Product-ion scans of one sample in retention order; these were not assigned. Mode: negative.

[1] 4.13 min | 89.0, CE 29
peak 87.9 18.4, peak 88.9 100.0

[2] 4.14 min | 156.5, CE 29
peak 155.3 10.1, peak 156.1 100.0

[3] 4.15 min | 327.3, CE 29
peak 171.0 24.0, peak 209.1 17.9, peak 211.0 52.4, peak 221.1 17.9, peak 229.1 100.0, peak 230.1 11.3, peak 239.0 17.5, peak 291.2 56.4, peak 292.2 9.6, peak 309.1 20.7

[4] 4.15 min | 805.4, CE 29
peak 682.4 4.2, peak 773.3 100.0, peak 774.3 34.5

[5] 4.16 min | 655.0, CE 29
peak 327.3 100.0

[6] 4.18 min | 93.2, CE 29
peak 60.0 0.1, peak 61.9 0.1, peak 92.8 100.0

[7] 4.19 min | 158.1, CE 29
peak 157.4 32.2, peak 158.1 100.0

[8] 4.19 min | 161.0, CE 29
peak 72.8 35.9, peak 88.8 42.1, peak 96.9 31.8, peak 100.6 46.6, peak 112.8 43.8, peak 116.8 99.3, peak 130.9 100.0, peak 132.9 62.8, peak 142.9 23.8, peak 160.9 32.6

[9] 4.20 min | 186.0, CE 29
peak 90.9 20.0, peak 91.8 25.4, peak 123.8 37.3, peak 124.9 25.9, peak 140.8 20.8, peak 147.0 30.4, peak 147.9 40.7, peak 166.0 33.8, peak 166.9 100.0, peak 167.9 38.2

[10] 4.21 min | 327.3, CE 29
peak 171.0 100.0, peak 172.1 11.8, peak 201.0 15.6, peak 211.0 19.0, peak 221.1 8.7, peak 229.1 39.6, peak 239.1 16.8, peak 291.2 41.0, peak 292.3 7.9, peak 309.3 28.9

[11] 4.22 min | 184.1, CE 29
peak 88.7 51.7, peak 120.9 23.0, peak 139.0 28.4, peak 140.0 22.1, peak 141.0 23.9, peak 145.8 22.8, peak 146.9 33.1, peak 164.2 19.7, peak 164.9 63.3, peak 166.0 100.0

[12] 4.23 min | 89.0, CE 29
peak 71.0 0.6, peak 88.8 100.0

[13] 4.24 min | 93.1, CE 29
peak 60.9 0.7, peak 90.9 0.1, peak 92.7 100.0

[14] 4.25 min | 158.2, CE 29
peak 157.3 20.6, peak 158.1 100.0

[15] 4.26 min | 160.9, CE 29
peak 72.8 29.3, peak 88.9 27.7, peak 96.8 24.9, peak 100.7 46.9, peak 112.8 60.5, peak 116.7 77.8, peak 130.9 100.0, peak 133.0 43.4, peak 142.7 23.6, peak 160.9 29.3

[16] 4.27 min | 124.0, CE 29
peak 59.7 4.0, peak 61.8 100.0, peak 78.6 4.4, peak 79.7 64.8, peak 90.9 5.5, peak 91.9 12.1, peak 103.9 13.0, peak 104.8 27.7, peak 105.8 10.2, peak 123.9 55.6

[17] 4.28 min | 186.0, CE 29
peak 92.8 21.2, peak 115.8 20.9, peak 124.0 42.2, peak 125.0 22.9, peak 140.9 33.9, peak 146.9 44.6, peak 148.0 34.3, peak 165.9 39.7, peak 167.0 100.0, peak 167.9 33.1

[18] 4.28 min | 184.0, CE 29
peak 88.9 38.6, peak 91.8 18.5, peak 120.0 15.3, peak 120.8 22.9, peak 138.9 21.1, peak 144.9 15.3, peak 145.8 27.3, peak 146.9 27.2, peak 164.8 70.1, peak 165.8 100.0

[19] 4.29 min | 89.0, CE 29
peak 87.8 13.6, peak 88.8 100.0

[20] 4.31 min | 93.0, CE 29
peak 71.9 0.1, peak 73.9 0.4, peak 92.7 100.0

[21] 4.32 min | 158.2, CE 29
peak 157.2 25.3, peak 158.1 100.0

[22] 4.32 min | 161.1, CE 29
peak 72.8 36.4, peak 88.8 37.0, peak 96.9 22.6, peak 100.9 48.6, peak 112.8 46.8, peak 116.9 64.4, peak 130.9 100.0, peak 133.0 45.9, peak 142.8 30.2, peak 161.0 29.1

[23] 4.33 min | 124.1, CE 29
peak 59.7 12.4, peak 61.7 100.0, peak 77.9 2.2, peak 79.7 81.7, peak 90.9 12.4, peak 92.8 3.1, peak 103.8 10.0, peak 104.9 29.2, peak 105.8 2.5, peak 123.9 73.9

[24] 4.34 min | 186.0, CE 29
peak 91.7 29.4, peak 92.7 29.4, peak 123.1 23.2, peak 123.9 29.8, peak 125.0 39.5, peak 146.9 52.6, peak 147.9 32.7, peak 165.8 27.3, peak 166.9 100.0, peak 167.9 50.0

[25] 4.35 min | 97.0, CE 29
peak 52.7 100.0

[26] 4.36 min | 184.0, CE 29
peak 88.8 100.0, peak 91.8 27.9, peak 120.8 29.2, peak 132.7 27.2, peak 139.0 32.8, peak 139.9 32.7, peak 146.0 40.0, peak 146.9 38.5, peak 165.0 93.4, peak 165.9 93.2

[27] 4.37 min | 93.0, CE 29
peak 72.9 0.5, peak 73.9 1.0, peak 92.9 100.0

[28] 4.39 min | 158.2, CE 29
peak 114.9 0.6, peak 158.0 100.0

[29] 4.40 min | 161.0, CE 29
peak 72.7 31.4, peak 88.9 33.5, peak 96.8 37.1, peak 100.9 39.8, peak 112.7 59.8, peak 116.6 100.0, peak 130.9 86.3, peak 132.9 70.6, peak 142.8 34.0, peak 161.0 36.8

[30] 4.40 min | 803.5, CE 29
peak 727.4 2.8, peak 771.4 100.0, peak 772.4 34.6

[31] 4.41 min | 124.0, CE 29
peak 58.8 2.8, peak 59.8 11.1, peak 61.7 83.8, peak 79.5 73.7, peak 90.7 12.9, peak 92.0 8.8, peak 92.9 6.4, peak 103.9 9.9, peak 104.8 26.0, peak 123.8 100.0

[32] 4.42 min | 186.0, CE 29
peak 90.8 21.5, peak 91.8 26.4, peak 115.9 21.6, peak 123.9 49.5, peak 141.0 24.6, peak 146.9 48.6, peak 147.9 39.6, peak 166.0 64.3, peak 166.8 100.0, peak 167.9 42.0

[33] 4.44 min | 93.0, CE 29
peak 91.8 5.9, peak 92.8 100.0

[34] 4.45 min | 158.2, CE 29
peak 114.9 0.8, peak 158.1 100.0

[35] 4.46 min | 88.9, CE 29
peak 88.0 22.5, peak 88.8 100.0

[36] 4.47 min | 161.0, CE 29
peak 72.8 47.5, peak 88.7 32.3, peak 96.9 28.9, peak 100.9 40.2, peak 112.7 56.6, peak 116.8 84.2, peak 130.8 100.0, peak 132.6 68.6, peak 143.0 29.2, peak 161.0 24.5

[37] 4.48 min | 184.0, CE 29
peak 88.8 83.4, peak 91.8 20.7, peak 120.9 35.6, peak 139.0 41.4, peak 140.0 31.4, peak 140.9 23.1, peak 145.9 29.1, peak 146.9 24.0, peak 165.0 72.5, peak 165.9 100.0

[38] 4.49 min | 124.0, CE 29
peak 59.8 9.8, peak 61.2 5.6, peak 61.8 100.0, peak 79.7 98.1, peak 90.8 22.0, peak 91.8 5.6, peak 92.8 5.0, peak 105.0 20.1, peak 105.9 6.0, peak 123.9 76.9

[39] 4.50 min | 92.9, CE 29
peak 90.0 0.1, peak 92.7 100.0

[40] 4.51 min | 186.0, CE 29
peak 91.9 21.4, peak 121.8 19.2, peak 123.9 34.4, peak 124.9 28.2, peak 145.9 16.8, peak 147.0 48.8, peak 148.0 37.5, peak 165.9 39.7, peak 166.9 100.0, peak 168.0 42.6

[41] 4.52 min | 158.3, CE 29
peak 112.9 0.6, peak 114.8 1.9, peak 158.1 100.0

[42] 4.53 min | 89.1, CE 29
peak 87.8 7.9, peak 88.7 100.0

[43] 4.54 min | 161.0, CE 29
peak 72.8 28.5, peak 88.9 28.4, peak 96.8 20.8, peak 100.8 54.2, peak 112.8 58.5, peak 116.9 78.4, peak 130.8 100.0, peak 132.7 52.4, peak 142.8 28.5, peak 161.0 24.4

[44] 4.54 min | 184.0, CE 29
peak 88.8 81.9, peak 90.7 22.5, peak 91.8 30.2, peak 120.9 29.5, peak 139.0 40.9, peak 140.9 22.4, peak 145.9 46.5, peak 147.0 28.2, peak 164.9 100.0, peak 166.0 98.5

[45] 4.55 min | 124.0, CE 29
peak 59.8 7.5, peak 61.6 100.0, peak 79.6 63.1, peak 80.8 5.2, peak 90.6 10.1, peak 91.8 8.0, peak 92.6 9.9, peak 104.2 16.2, peak 105.0 23.0, peak 123.8 57.0

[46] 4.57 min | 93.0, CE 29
peak 60.9 0.6, peak 73.9 1.4, peak 92.7 100.0

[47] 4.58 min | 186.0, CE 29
peak 90.8 17.9, peak 91.8 20.5, peak 92.9 22.7, peak 123.8 37.4, peak 140.9 20.7, peak 146.9 35.7, peak 147.9 39.3, peak 165.9 30.6, peak 167.0 100.0, peak 167.9 45.7

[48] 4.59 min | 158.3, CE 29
peak 114.9 2.2, peak 128.9 0.7, peak 138.9 0.6, peak 158.1 100.0

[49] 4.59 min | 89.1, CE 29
peak 70.8 100.0

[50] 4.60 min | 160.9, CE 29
peak 72.8 30.2, peak 88.8 30.1, peak 96.7 30.6, peak 100.7 54.2, peak 112.9 49.2, peak 116.7 55.6, peak 130.8 100.0, peak 132.8 64.1, peak 142.9 28.6, peak 160.9 25.9

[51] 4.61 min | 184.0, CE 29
peak 88.8 58.4, peak 89.9 23.7, peak 91.9 17.2, peak 120.8 26.3, peak 132.0 19.9, peak 138.9 25.6, peak 146.0 40.2, peak 147.0 21.4, peak 164.9 77.6, peak 166.0 100.0

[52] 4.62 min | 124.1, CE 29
peak 59.8 9.0, peak 61.6 100.0, peak 79.1 12.6, peak 79.7 61.7, peak 90.9 17.9, peak 92.9 3.3, peak 103.8 4.8, peak 104.9 29.4, peak 105.8 4.1, peak 123.8 72.0

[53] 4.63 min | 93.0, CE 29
peak 59.9 0.1, peak 62.1 0.1, peak 92.8 100.0

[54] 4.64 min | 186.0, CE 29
peak 91.8 24.2, peak 92.9 20.8, peak 123.8 45.3, peak 124.9 26.7, peak 145.8 17.7, peak 146.8 41.7, peak 147.9 37.4, peak 165.7 42.1, peak 166.9 100.0, peak 167.9 47.5

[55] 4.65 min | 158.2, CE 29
peak 96.9 0.5, peak 112.9 0.7, peak 114.8 2.0, peak 139.0 0.7, peak 158.1 100.0

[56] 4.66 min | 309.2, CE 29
peak 211.1 13.2, peak 291.2 100.0, peak 292.2 2.2

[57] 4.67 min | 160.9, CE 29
peak 72.8 20.8, peak 88.8 35.1, peak 96.9 27.2, peak 100.8 40.5, peak 112.9 46.0, peak 116.8 83.2, peak 130.9 100.0, peak 132.9 71.1, peak 142.8 26.0, peak 160.8 31.7

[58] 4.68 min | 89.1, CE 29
peak 58.7 1.0, peak 70.8 1.0, peak 75.0 0.1, peak 88.7 100.0

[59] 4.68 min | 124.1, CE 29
peak 59.8 10.2, peak 60.9 5.8, peak 61.7 78.1, peak 79.2 23.6, peak 79.8 44.9, peak 90.7 14.2, peak 103.8 5.6, peak 104.9 18.4, peak 105.8 5.4, peak 123.8 100.0

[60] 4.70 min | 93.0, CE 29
peak 91.8 5.2, peak 92.8 100.0

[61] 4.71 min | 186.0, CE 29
peak 90.7 18.9, peak 91.8 22.2, peak 123.9 34.5, peak 125.0 21.7, peak 141.0 52.2, peak 147.0 27.7, peak 147.9 25.7, peak 165.9 33.0, peak 166.9 100.0, peak 167.9 38.8

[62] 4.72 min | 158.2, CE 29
peak 113.0 1.0, peak 113.9 0.6, peak 128.9 0.7, peak 158.0 100.0

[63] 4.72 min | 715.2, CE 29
peak 306.9 2.7, peak 671.2 100.0

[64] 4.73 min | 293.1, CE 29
peak 221.1 39.7, peak 236.0 100.0

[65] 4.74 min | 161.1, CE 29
peak 72.7 35.8, peak 88.8 25.4, peak 96.8 32.0, peak 100.8 34.5, peak 112.8 48.5, peak 116.8 79.2, peak 130.7 100.0, peak 132.8 67.0, peak 142.8 24.6, peak 161.0 19.3

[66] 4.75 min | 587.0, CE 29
peak 221.0 22.0, peak 236.1 37.8, peak 293.2 100.0

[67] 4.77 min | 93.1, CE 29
peak 60.0 0.1, peak 61.9 0.1, peak 92.8 100.0

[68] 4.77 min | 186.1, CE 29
peak 91.8 25.4, peak 92.9 23.7, peak 115.9 25.5, peak 123.8 54.6, peak 124.8 33.5, peak 146.8 42.7, peak 147.9 48.9, peak 165.9 47.9, peak 166.9 100.0, peak 168.1 69.0

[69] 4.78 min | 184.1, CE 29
peak 88.8 80.0, peak 91.7 23.6, peak 120.9 26.6, peak 123.8 20.8, peak 139.0 31.0, peak 140.0 29.4, peak 145.8 41.7, peak 147.0 36.5, peak 165.0 84.5, peak 165.8 100.0

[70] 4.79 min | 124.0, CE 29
peak 59.8 3.3, peak 61.8 100.0, peak 79.6 79.4, peak 90.8 13.2, peak 91.6 3.8, peak 96.0 2.2, peak 103.8 7.7, peak 104.9 26.9, peak 106.0 5.2, peak 123.9 93.5

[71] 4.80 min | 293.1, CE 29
peak 193.1 29.6, peak 194.2 2.4, peak 221.1 32.9, peak 236.2 100.0, peak 237.1 2.9, peak 249.2 28.7, peak 250.2 3.6

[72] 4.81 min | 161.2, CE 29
peak 72.8 41.8, peak 88.6 34.0, peak 96.9 29.0, peak 100.9 48.6, peak 112.8 42.7, peak 116.8 77.8, peak 130.8 100.0, peak 132.6 81.3, peak 143.0 28.8, peak 161.0 32.0

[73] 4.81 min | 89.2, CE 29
peak 58.9 41.5, peak 70.8 100.0, peak 74.9 8.3

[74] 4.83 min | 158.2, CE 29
peak 112.9 1.2, peak 114.8 3.3, peak 138.9 0.8, peak 140.0 0.6, peak 158.1 100.0

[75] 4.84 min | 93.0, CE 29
peak 91.9 4.5, peak 92.9 100.0

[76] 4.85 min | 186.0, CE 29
peak 90.9 20.1, peak 91.7 20.6, peak 115.9 18.8, peak 123.9 33.5, peak 125.0 30.8, peak 147.0 44.1, peak 147.9 33.3, peak 165.9 45.1, peak 166.9 100.0, peak 168.0 44.9

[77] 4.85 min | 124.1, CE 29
peak 58.9 4.5, peak 59.9 9.2, peak 61.7 100.0, peak 79.7 80.4, peak 90.9 13.0, peak 92.9 5.4, peak 96.8 9.2, peak 103.8 10.7, peak 104.8 18.6, peak 123.9 93.5

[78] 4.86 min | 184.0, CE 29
peak 88.8 73.4, peak 114.9 20.2, peak 121.0 29.9, peak 123.0 22.3, peak 138.9 27.8, peak 145.9 35.5, peak 146.9 38.3, peak 152.9 19.4, peak 164.8 71.0, peak 166.0 100.0

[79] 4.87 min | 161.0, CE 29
peak 72.8 25.2, peak 88.8 30.7, peak 96.8 31.1, peak 100.8 31.9, peak 112.9 34.2, peak 116.8 60.4, peak 131.0 100.0, peak 132.7 73.1, peak 142.9 20.7, peak 160.9 18.7

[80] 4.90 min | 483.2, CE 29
peak 142.9 6.2, peak 148.9 2.2, peak 160.8 9.6, peak 178.9 100.0, peak 406.7 5.9, peak 451.1 3.9

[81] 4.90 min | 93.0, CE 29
peak 92.0 8.0, peak 92.8 100.0

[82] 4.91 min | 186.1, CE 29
peak 91.7 31.7, peak 92.8 15.8, peak 123.9 49.7, peak 125.0 38.0, peak 146.0 22.1, peak 147.0 33.7, peak 148.1 44.6, peak 165.8 45.0, peak 166.9 100.0, peak 167.9 58.2

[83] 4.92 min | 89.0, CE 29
peak 61.0 0.1, peak 70.8 1.1, peak 88.8 100.0

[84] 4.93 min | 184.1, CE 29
peak 88.6 65.4, peak 91.8 21.5, peak 124.0 22.8, peak 138.9 35.7, peak 140.1 19.5, peak 141.0 22.7, peak 145.9 38.5, peak 146.8 31.1, peak 164.9 88.4, peak 165.8 100.0

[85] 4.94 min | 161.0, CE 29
peak 72.8 33.8, peak 88.7 37.8, peak 96.8 42.1, peak 100.9 49.2, peak 112.8 35.1, peak 116.8 61.3, peak 130.9 100.0, peak 132.7 88.6, peak 143.0 37.8, peak 160.9 36.8

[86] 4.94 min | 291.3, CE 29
peak 96.9 2.5, peak 98.8 2.3, peak 100.7 21.3, peak 112.9 11.4, peak 124.9 2.3, peak 142.8 5.6, peak 158.9 10.1, peak 160.9 100.0

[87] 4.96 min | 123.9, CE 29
peak 59.8 13.0, peak 61.7 70.0, peak 79.6 45.8, peak 90.8 21.1, peak 91.9 3.8, peak 96.8 3.9, peak 103.9 8.8, peak 104.7 25.4, peak 109.0 3.6, peak 123.8 100.0

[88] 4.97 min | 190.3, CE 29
peak 189.4 11.5, peak 190.2 100.0

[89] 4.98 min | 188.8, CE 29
peak 188.3 7.6, peak 189.2 100.0

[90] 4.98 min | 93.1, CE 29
peak 72.9 0.5, peak 92.8 100.0

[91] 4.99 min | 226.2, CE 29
peak 179.1 4.6, peak 180.2 3.0, peak 181.1 8.9, peak 198.2 28.1, peak 199.2 3.2, peak 208.0 95.6, peak 209.1 100.0, peak 210.0 11.5

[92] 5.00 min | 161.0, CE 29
peak 72.8 36.0, peak 88.8 35.3, peak 96.9 36.5, peak 100.7 45.7, peak 112.9 41.7, peak 116.9 61.5, peak 130.9 100.0, peak 132.9 69.5, peak 142.9 27.5, peak 161.1 28.1

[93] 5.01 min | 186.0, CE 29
peak 90.9 22.0, peak 91.8 23.2, peak 115.9 22.3, peak 123.8 43.8, peak 125.0 28.4, peak 146.9 54.0, peak 147.8 43.1, peak 165.9 29.1, peak 166.9 100.0, peak 167.9 37.7

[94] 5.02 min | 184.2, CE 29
peak 88.9 78.2, peak 90.9 18.0, peak 91.9 18.3, peak 120.9 21.2, peak 139.0 27.0, peak 139.9 22.5, peak 146.1 45.0, peak 146.9 27.4, peak 165.0 63.7, peak 165.9 100.0

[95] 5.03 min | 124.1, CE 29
peak 59.8 10.1, peak 61.7 90.4, peak 79.6 81.9, peak 80.5 6.4, peak 90.8 21.4, peak 91.7 6.7, peak 96.8 7.3, peak 103.9 6.4, peak 105.0 28.2, peak 123.8 100.0

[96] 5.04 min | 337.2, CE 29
peak 104.9 4.8, peak 110.9 3.6, peak 123.0 49.1, peak 125.0 24.5, peak 137.0 4.4, peak 140.9 100.0, peak 195.0 17.6, peak 217.0 5.0, peak 301.2 2.3, peak 319.1 38.1

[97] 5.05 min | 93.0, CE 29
peak 60.8 1.1, peak 63.9 0.1, peak 71.9 0.2, peak 73.9 0.7, peak 92.8 100.0

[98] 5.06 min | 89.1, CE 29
peak 70.8 1.2, peak 88.8 100.0

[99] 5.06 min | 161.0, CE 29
peak 72.9 41.2, peak 88.8 41.3, peak 96.8 36.9, peak 100.7 47.9, peak 112.9 45.1, peak 116.8 67.9, peak 130.8 100.0, peak 132.9 89.4, peak 143.0 33.1, peak 160.9 24.4

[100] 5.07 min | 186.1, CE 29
peak 91.7 25.8, peak 92.8 22.2, peak 121.9 19.1, peak 123.9 32.9, peak 124.9 27.1, peak 146.9 36.8, peak 147.9 40.1, peak 165.9 38.1, peak 166.8 100.0, peak 168.0 41.2

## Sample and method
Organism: Nicotiana tabacum
Strain: White Burley
Method: LC-MS negative ion mode, Thermo LTQ
Material: leaf
Study: M-CMV infected Nicotiana tabacum
